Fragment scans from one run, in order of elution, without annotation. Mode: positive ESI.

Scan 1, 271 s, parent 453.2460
strong (>30%): 451.2687 453.2475
medium (5-30%): 123.0425 209.1159 211.1027 227.1579 236.1669 339.1347 373.2368 450.3064 451.2093
weak (<5%): 187.0723 210.1180 216.0936 309.1691 346.1916 384.7014 439.2340

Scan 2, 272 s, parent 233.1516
strong (>30%): 233.1532
medium (5-30%): 112.9921 117.0706 139.0776 141.0654 149.0070 162.0786 179.0361 187.0603 197.0359 209.1192 212.0607 212.1023 215.1480 217.1226 220.1147

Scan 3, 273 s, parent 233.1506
strong (>30%): 233.1507
medium (5-30%): 147.1179 198.1111 201.0958
weak (<5%): 99.9872 105.0699 133.1062 151.0754 162.0817 178.0968 180.0726 186.0991 194.0235 200.1049 203.1136 204.1749 221.1082 231.1079

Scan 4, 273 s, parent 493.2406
strong (>30%): 249.1082 491.2667 491.3009 493.2432
medium (5-30%): 83.0837 93.0715 109.0966 131.0832 211.1355 227.0715 237.0484 244.1614 291.1564 351.2153 455.2123 459.3184 475.2174 490.2814

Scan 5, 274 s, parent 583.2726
strong (>30%): 580.3579 581.3195 581.3687 583.2772
medium (5-30%): 123.0403 125.0986 143.1040 157.0886 173.0935 241.1209 267.1529 367.2398 377.1058 395.1619 411.2324 451.2550 563.4243 579.3389

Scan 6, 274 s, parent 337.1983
strong (>30%): 335.2191
medium (5-30%): 93.0646 121.0996 125.0931 131.0866 145.1028 151.1003 159.0787 163.0401 175.1243 179.0396 185.1327 241.1138 257.1371 274.1533 296.1419 320.1214 337.1983

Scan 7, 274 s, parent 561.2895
strong (>30%): 383.2039 543.2950 559.3199
medium (5-30%): 125.0950 153.0920 213.1057 227.1238 245.1586 265.1325 387.1930 401.2133 425.2538 505.3106 509.3576 523.3020 526.2729 541.2673 559.2498

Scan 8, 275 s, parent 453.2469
strong (>30%): 453.2467
medium (5-30%): 451.2644
weak (<5%): 107.0860 125.0989 135.0780 146.1026 193.0837 211.0945 227.1248 235.1082 307.1750 367.1786 417.2623 419.2492 433.2525 435.2868 437.3085 450.2704

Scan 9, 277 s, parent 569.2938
strong (>30%): 569.2928
medium (5-30%): 566.3149 566.3751 567.3129
weak (<5%): 97.0641 123.0406 147.1172 157.1046 191.1049 213.1109 227.1324 333.2583 343.1821 381.1904 395.2078 409.1792 409.2142 535.3314

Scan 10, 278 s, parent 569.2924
strong (>30%): 569.2933
medium (5-30%): 381.1863 409.2252 566.3750 567.2741 567.3141
weak (<5%): 125.0937 177.0869 225.1123 275.1342 287.0732 289.1815 313.6962 359.2131 382.2035 415.2317 427.2425 551.3296

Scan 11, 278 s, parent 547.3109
strong (>30%): 245.1370 341.1908 359.2059 369.2286 387.2298 511.2902 529.3062 545.3000 545.3412
medium (5-30%): 143.1062 189.1115 309.1439 342.2006 361.1895 415.2297 447.2594 511.3385 530.3049

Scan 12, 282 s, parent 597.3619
strong (>30%): 595.3417 597.3622
medium (5-30%): 109.0619 197.1154 279.1562 395.2081 409.2622 594.3409 595.2480
weak (<5%): 135.1186 165.0891 203.1476 223.1066 314.1403 317.1747 353.2301 369.2321 579.3446

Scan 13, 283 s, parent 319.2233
strong (>30%): 319.2260
medium (5-30%): 131.0869 143.0748 163.1155 167.1122 168.1202 180.0997 187.0031 202.0925 219.1380 225.1147 225.1581 245.0666 271.2013 303.2274 310.1782 317.1363 317.1660

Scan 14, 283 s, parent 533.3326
strong (>30%): 171.1055 184.0758 217.1447 345.2310 355.2116 373.2177 387.2385 515.3210 518.3212 531.2880 531.3289
medium (5-30%): 139.0767 189.1074 245.1390 259.1638 333.2057 495.3356 517.3215

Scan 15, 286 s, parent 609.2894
strong (>30%): 609.2889
medium (5-30%): 209.0767 423.1965 606.2970 606.4080 607.2611 607.3118 607.3445
weak (<5%): 93.0711 125.0941 265.1496 333.2007 421.1844 424.2088 435.1925 447.2501 571.3415 606.3655

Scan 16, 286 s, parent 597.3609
strong (>30%): 595.3504 597.3609
medium (5-30%): 125.0960 147.0800 207.1216 227.0581 227.1274 283.1521 353.2269 409.1791 447.2864 551.2697 594.3413 595.3015
weak (<5%): 227.0961 229.0754 307.1934 543.3430

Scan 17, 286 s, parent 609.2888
strong (>30%): 609.2896
medium (5-30%): 83.0504 162.0999 335.1872 570.3337 606.3090 606.3859 607.3446
weak (<5%): 133.0663 209.0778 229.1280 326.1735 351.2112 402.2038 435.2086 533.3053 589.3699 593.2933

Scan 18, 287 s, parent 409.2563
strong (>30%): 409.2585
medium (5-30%): 127.0701 167.1052 179.1379 223.1344 407.2138
weak (<5%): 155.1077 171.9986 175.1481 196.1229 205.1183 237.1129 275.0753 279.1531 302.1904 363.2037 370.6808 407.2700

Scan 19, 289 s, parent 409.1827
strong (>30%): 407.2366 409.1880
medium (5-30%): 95.0503 105.0684 125.0738 127.0772 204.1162 207.2059 219.1599 285.1573 312.2298 327.2038 345.0685 372.1617 377.2296 393.3125 407.1701 407.2066

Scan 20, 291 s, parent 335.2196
strong (>30%): 333.2063 335.2208
medium (5-30%): 121.1031 133.1026 213.1517 271.2009 320.1434
weak (<5%): 109.0991 141.0151 199.0746 201.1685 221.0810 225.1096 244.2183 255.0240 291.2686 327.1536 333.1512

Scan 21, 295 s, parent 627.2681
strong (>30%): 624.0290 627.2723
medium (5-30%): 125.0932 213.0456 213.1083 227.0585 227.1283 263.0822 283.0867 397.1509 439.1645 440.1629 453.1836 622.0317 624.3075 625.0483 625.3250 625.4083

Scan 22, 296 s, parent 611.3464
strong (>30%): 423.2300 609.3264 609.3616
medium (5-30%): 99.0446 143.1058 157.0836 163.1138 193.0846 240.1064 319.1960 409.1968 423.1941 426.2018 437.2173 469.2520 595.3197 608.3560 609.2834

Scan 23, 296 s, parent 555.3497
strong (>30%): 553.2962 555.3455
medium (5-30%): 119.0822 135.0790 143.0885 227.1295 231.1231 267.1554 275.1982 279.1822 294.2124 363.2591 439.1952 519.3249 523.3248 537.3488 539.3649 541.3378

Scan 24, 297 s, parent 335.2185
strong (>30%): 333.2049 335.2207
weak (<5%): 117.0708 119.0878 139.0768 143.0016 195.0984 195.1224 202.0450 204.1298 220.1147 225.1126 253.1259 278.2105 280.2455 287.2013 318.2199 319.1296

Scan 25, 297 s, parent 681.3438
strong (>30%): 681.3486
medium (5-30%): 184.0683 211.0937 212.0593 227.1237 283.1110 323.1074 335.2192 336.2272 493.2403 494.2492 625.3011 630.3581 678.3317 678.4089 679.3277 679.3681 679.4459

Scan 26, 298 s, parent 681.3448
strong (>30%): 681.3425
medium (5-30%): 191.1254 193.0842 227.1301 335.2186 341.1902 403.2095 437.2097 493.2047 493.2417 495.1971 590.2401 663.4589 678.3127 678.3857 679.2919 679.3477 679.3950

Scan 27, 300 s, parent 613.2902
strong (>30%): 425.1868 611.3078 613.2910
medium (5-30%): 125.0887 209.0455 227.0599 227.1262 245.0708 263.0785 279.1439 285.0950 301.0903 335.2140 423.1977 426.1852 453.1870 593.3689 610.3373

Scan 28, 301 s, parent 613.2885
strong (>30%): 227.1277 611.3062 613.2917
medium (5-30%): 111.0795 171.1074 175.1452 211.1327 245.0759 268.3291 335.1625 359.2594 425.1797 429.2399 465.3513 470.2449 581.3267 595.3370 610.3177

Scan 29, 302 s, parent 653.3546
strong (>30%): 651.3369 651.3672 653.3534
medium (5-30%): 190.0977 197.1134 227.0587 227.1151 253.0895 267.1246 279.0861 337.2310 405.2252 485.3306 493.2606 615.3480 641.8233 650.3536 651.2737

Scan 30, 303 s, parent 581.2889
strong (>30%): 579.3159 579.3536 581.2949
medium (5-30%): 111.0793 125.0941 135.0769 137.0564 169.0865 213.1309 227.1228 237.1051 271.1194 483.2797 565.4007 577.3422 578.2977 578.3431 579.2460

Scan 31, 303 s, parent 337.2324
strong (>30%): 335.2199 337.2342
medium (5-30%): 113.0925 150.1251 190.1181 242.9754 245.0692 275.1869 335.1778
weak (<5%): 153.1237 203.1335 219.2113 222.1894 248.1649 264.1388 299.2072 319.1882 329.1329

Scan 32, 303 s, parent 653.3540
strong (>30%): 653.3506
medium (5-30%): 119.0836 211.0646 235.0957 267.1496 311.2692 335.1824 339.1844 450.3260 465.2449 501.2470 502.3255 633.3183 650.3558 650.3966 651.2925 651.3373 651.3739

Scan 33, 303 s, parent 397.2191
strong (>30%): 397.2206
medium (5-30%): 99.0792 155.1066 167.0310 219.1377 221.1448 222.0878 225.0801 237.1230 245.1136 312.1382 333.2446 350.2063 352.7677 359.2656 377.2540 395.2808 395.3100

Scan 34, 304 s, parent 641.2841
strong (>30%): 641.2869
medium (5-30%): 171.1026 227.0600 227.1276 245.0679 453.1778 454.1821 471.1897 638.3232 638.3938 639.3347
weak (<5%): 209.0451 213.1102 225.1135 283.0816 337.2269 623.3361 625.3133

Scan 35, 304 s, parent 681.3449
strong (>30%): 681.3474
medium (5-30%): 155.1082 184.0782 215.1474 421.2465 493.2416 537.7075 641.2886 647.3043 678.3917 679.3262 679.3717
weak (<5%): 125.0950 177.0541 268.1222 335.2155 437.2118 476.2499

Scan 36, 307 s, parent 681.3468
strong (>30%): 681.3449
medium (5-30%): 227.1264 267.1261 297.1188 367.2177 437.2128 455.2102 493.2412 643.3643 678.4203 679.3343 679.4553
weak (<5%): 135.1166 209.1174 387.2361 453.2934 593.3342 677.4050

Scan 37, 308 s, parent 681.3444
strong (>30%): 681.3471
medium (5-30%): 199.0637 209.1093 225.1136 227.1293 267.1248 351.2155 397.2281 415.2261 425.2404 493.2484 643.5306 678.3737 678.4346 679.2699 679.3298 679.3930 679.4564

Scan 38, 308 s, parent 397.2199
strong (>30%): 397.2192
medium (5-30%): 85.0736 123.0789 135.1137 147.1144 158.0288 161.1297 199.1116 235.1596 245.1407 261.2054 263.1353 324.1645 352.1569 379.3074 381.2693 394.8019 395.3240

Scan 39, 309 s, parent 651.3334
strong (>30%): 649.3558 651.3342
medium (5-30%): 143.1154 163.1109 263.0712 273.1852 321.1666 325.1982 337.2375 349.2008 407.2012 463.2349 465.2223 648.4344 648.4662
weak (<5%): 245.1267 246.1328 307.1504

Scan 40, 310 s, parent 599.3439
strong (>30%): 581.3223 596.3172 597.3220
medium (5-30%): 121.1000 141.0900 163.1086 213.1176 227.1263 277.2154 371.1720 387.2462 397.2175 407.2390 408.2146 409.2567 411.2417 596.2742 596.3864

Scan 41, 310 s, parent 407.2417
strong (>30%): 407.2422
medium (5-30%): 99.0466 121.1051 123.0378 129.0531 130.9749 167.1138 213.0431 240.0926 279.1761 285.0720 290.2169 291.1044 302.1708 351.2881 373.2955 389.2704 405.2278

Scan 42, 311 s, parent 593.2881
strong (>30%): 227.1277 575.2740 576.2772 591.3178 591.3456 593.2883
medium (5-30%): 171.1007 209.1517 249.0946 311.1265 335.2129 407.2064 554.3436 572.3525 575.2183 577.2874 590.2869 590.3903

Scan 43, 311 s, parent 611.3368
strong (>30%): 609.3260 611.3416
medium (5-30%): 213.1062 227.1268 267.1198 293.2136 335.2203 351.1871 369.2014 409.2208 410.2225 428.3545 451.2315 595.3076 608.3209 608.3540
weak (<5%): 153.0891 427.2259

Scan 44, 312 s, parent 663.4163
strong (>30%): 211.0617 229.0756 333.1729 335.2196 351.1866 369.1944 661.3240 661.3824 663.4138
medium (5-30%): 171.1021 213.0793 333.1970 349.1743 349.1949 352.2225 353.2733 370.2025 661.4330

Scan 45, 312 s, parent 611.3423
strong (>30%): 611.3353
medium (5-30%): 125.0976 127.0793 227.0668 227.1237 228.1220 245.0696 262.1320 299.2744 335.2172 364.1579 375.1815 423.2397 425.2220 579.3262 596.3203 609.3171 609.3765

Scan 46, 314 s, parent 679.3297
strong (>30%): 677.3804 679.3322
medium (5-30%): 153.0899 167.0473 184.0738 189.1115 193.1223 227.1276 335.2180 337.0986 367.2147 405.2273 415.2281 491.2423 662.4024 676.3710 676.4099 677.3090

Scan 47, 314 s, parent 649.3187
strong (>30%): 649.3187
medium (5-30%): 227.1319 335.2205 647.3069 647.3588 647.4030
weak (<5%): 213.1200 239.1304 323.2118 336.1616 349.2019 461.2191 461.3368 477.2419 573.3309 629.4001 646.3553 646.3989

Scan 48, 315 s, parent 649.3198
strong (>30%): 649.3151
medium (5-30%): 121.1010 337.2318 423.1942 461.2122 475.2290 646.4004 647.2946 647.3482 647.4062
weak (<5%): 123.0794 183.1055 237.1084 249.1108 307.1929 333.1646 335.2306 351.2161

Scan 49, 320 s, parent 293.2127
strong (>30%): 81.0685 117.0561 120.0893 141.0585 149.0962 153.1288 159.1172 163.1089 165.0174 177.1295 207.1336 219.0211 231.1290 248.2023 249.1812 254.1212 265.1255 276.2376

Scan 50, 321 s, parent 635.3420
strong (>30%): 635.3428
medium (5-30%): 249.1087 317.2134 337.2405 339.1905 409.2288 426.2881 447.2360 475.2285 632.3535 633.3671 633.4305
weak (<5%): 259.1103 296.1363 319.1819 367.2653 429.2311 597.3168

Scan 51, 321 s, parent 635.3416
strong (>30%): 635.3408
medium (5-30%): 227.1298 249.1140 249.1418 319.2238 447.2343 475.2332 633.3585
weak (<5%): 125.0971 149.0957 171.1027 184.0692 320.2293 337.1183 405.2563 433.2179 476.2332 597.3490

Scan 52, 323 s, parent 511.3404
strong (>30%): 511.3406
medium (5-30%): 509.2998
weak (<5%): 99.0436 147.1185 165.0924 184.0708 196.0691 203.1094 215.1516 227.1275 231.1152 348.6767 368.8352 372.1606 379.6939 421.2092 433.3040 463.2216

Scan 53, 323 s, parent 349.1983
strong (>30%): 349.1977
medium (5-30%): 81.0721 85.1074 89.0580 95.0472 107.0851 135.0795 149.1191 179.0815 187.1148 234.0655 303.1633 311.2625 317.9705 333.2428 335.2106 347.1656 347.2318

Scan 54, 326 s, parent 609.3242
strong (>30%): 609.3284
medium (5-30%): 421.2195 607.3452
weak (<5%): 125.0992 151.1124 171.1064 207.1247 227.1286 249.1469 291.1933 355.2116 373.2314 427.3786 439.2288 481.2726 593.3796 606.3470 606.4092

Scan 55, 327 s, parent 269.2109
strong (>30%): 269.2087
medium (5-30%): 97.0653 106.0731 109.0966 111.0302 121.0996 129.0554 152.1100 169.1589 189.1541 191.1110 196.1313 205.2088 209.1865 215.1779 239.0660 241.1977 251.2062

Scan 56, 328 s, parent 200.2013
strong (>30%): 200.2022
medium (5-30%): 97.0677 117.1118 165.0820 176.1113
weak (<5%): 172.9533 181.0832

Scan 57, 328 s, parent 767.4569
strong (>30%): 767.4569
medium (5-30%): 511.3412 764.4219 765.4353
weak (<5%): 121.0648 125.0928 227.1244 279.1015 303.0484 307.1878 353.2379 423.1901 459.2763 561.2934 579.3395 580.3576 749.4409 753.3849

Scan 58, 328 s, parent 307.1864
strong (>30%): 307.1883
medium (5-30%): 121.1098 123.1095 155.1034 161.1280 167.1150 175.1504 179.0258 179.1043 221.1361 232.0870 243.2131 261.1837 261.2087 289.1367 290.2161 292.2340 305.1688

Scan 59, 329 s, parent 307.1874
strong (>30%): 307.1852
medium (5-30%): 93.0744 107.0701 121.1060 137.1374 139.1105 141.0892 163.1494 177.0451 199.1503 225.0899 260.1694 270.0418 288.2105 288.2422 291.0398 305.1498 305.2545

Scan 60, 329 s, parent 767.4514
strong (>30%): 765.4258 767.4542
medium (5-30%): 179.0696 227.0707 227.1311 337.1703 425.2551 437.2145 451.2326 542.2502 579.3494 595.3283 641.3269 747.4509 749.3619 764.2746 764.4297 764.4501
